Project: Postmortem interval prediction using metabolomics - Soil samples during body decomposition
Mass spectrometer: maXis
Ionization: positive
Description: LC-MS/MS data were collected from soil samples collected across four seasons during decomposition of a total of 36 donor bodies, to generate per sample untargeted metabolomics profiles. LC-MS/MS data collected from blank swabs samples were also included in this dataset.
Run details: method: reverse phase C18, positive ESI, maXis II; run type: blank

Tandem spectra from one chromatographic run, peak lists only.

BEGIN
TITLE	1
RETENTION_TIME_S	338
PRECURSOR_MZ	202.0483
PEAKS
1) 202.049; I=100
2) 134.041; I=12
3) 179.008; I=6
END

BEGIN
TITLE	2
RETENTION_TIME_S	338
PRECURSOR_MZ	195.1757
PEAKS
1) 133.089; I=100
2) 167.072; I=78
3) 157.102; I=77
4) 177.027; I=75
5) 140.119; I=57
6) 173.124; I=41
7) 162.905; I=16
END

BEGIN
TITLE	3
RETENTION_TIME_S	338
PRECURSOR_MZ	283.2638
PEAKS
1) 243.134; I=100
2) 243.094; I=14
3) 244.142; I=14
4) 261.140; I=9
5) 265.244; I=7
6) 247.244; I=6
7) 137.132; I=5
8) 169.096; I=5
9) 193.170; I=4
10) 163.147; I=4
11) 181.167; I=4
12) 241.213; I=4
13) 247.270; I=4
14) 99.044; I=4
END

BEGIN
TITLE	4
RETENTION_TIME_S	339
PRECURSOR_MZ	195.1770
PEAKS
1) 195.176; I=100
2) 139.117; I=14
3) 95.084; I=14
4) 111.118; I=12
5) 169.152; I=10
6) 179.091; I=10
7) 167.057; I=9
8) 179.155; I=3
END

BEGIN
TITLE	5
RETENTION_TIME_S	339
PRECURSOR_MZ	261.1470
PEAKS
1) 219.067; I=100
2) 187.062; I=91
3) 244.115; I=88
4) 85.066; I=81
5) 199.156; I=72
6) 235.005; I=62
7) 246.169; I=45
8) 125.025; I=17
9) 146.875; I=17
END

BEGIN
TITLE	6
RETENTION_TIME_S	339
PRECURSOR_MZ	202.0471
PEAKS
1) 202.049; I=100
2) 182.043; I=15
3) 174.058; I=13
END

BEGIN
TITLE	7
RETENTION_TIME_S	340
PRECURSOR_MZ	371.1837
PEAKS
1) 371.186; I=100
2) 219.073; I=17
3) 255.122; I=16
4) 157.029; I=14
5) 352.318; I=14
6) 263.156; I=13
7) 183.081; I=13
8) 264.087; I=13
9) 183.098; I=12
10) 337.227; I=12
11) 268.975; I=12
12) 233.018; I=11
13) 200.996; I=10
14) 109.090; I=10
15) 185.002; I=10
16) 284.100; I=10
17) 369.161; I=9
18) 234.150; I=9
19) 95.024; I=9
20) 243.150; I=8
21) 251.149; I=8
22) 259.189; I=8
23) 151.079; I=7
24) 240.093; I=7
25) 354.338; I=6
26) 369.194; I=6
27) 215.110; I=4
28) 121.088; I=4
29) 141.021; I=3
END

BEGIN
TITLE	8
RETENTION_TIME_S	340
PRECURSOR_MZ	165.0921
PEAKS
1) 165.092; I=100
2) 137.068; I=11
3) 120.088; I=7
4) 137.044; I=7
5) 109.095; I=7
6) 119.097; I=6
7) 147.071; I=6
8) 107.044; I=5
9) 122.073; I=4
10) 137.102; I=4
END

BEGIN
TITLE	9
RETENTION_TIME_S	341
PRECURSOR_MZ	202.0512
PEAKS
1) 87.034; I=100
2) 97.107; I=81
3) 123.083; I=51
4) 161.091; I=40
END

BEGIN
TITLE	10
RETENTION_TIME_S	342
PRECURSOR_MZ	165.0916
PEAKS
1) 165.090; I=100
2) 119.087; I=31
3) 137.065; I=19
4) 125.064; I=9
END

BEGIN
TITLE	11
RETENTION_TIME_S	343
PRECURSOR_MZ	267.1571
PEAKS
1) 267.156; I=100
2) 251.204; I=27
3) 251.081; I=19
4) 109.098; I=18
5) 249.228; I=17
6) 252.135; I=16
7) 223.136; I=14
8) 227.135; I=12
END

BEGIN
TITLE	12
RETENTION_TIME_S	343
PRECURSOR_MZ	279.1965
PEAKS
1) 279.195; I=100
2) 245.235; I=29
3) 179.143; I=21
4) 277.256; I=19
5) 173.104; I=19
6) 238.134; I=18
7) 166.993; I=17
8) 177.158; I=17
9) 263.242; I=17
10) 263.166; I=15
11) 246.214; I=13
12) 215.022; I=11
13) 195.209; I=9
14) 203.184; I=9
15) 196.996; I=7
16) 165.082; I=4
END
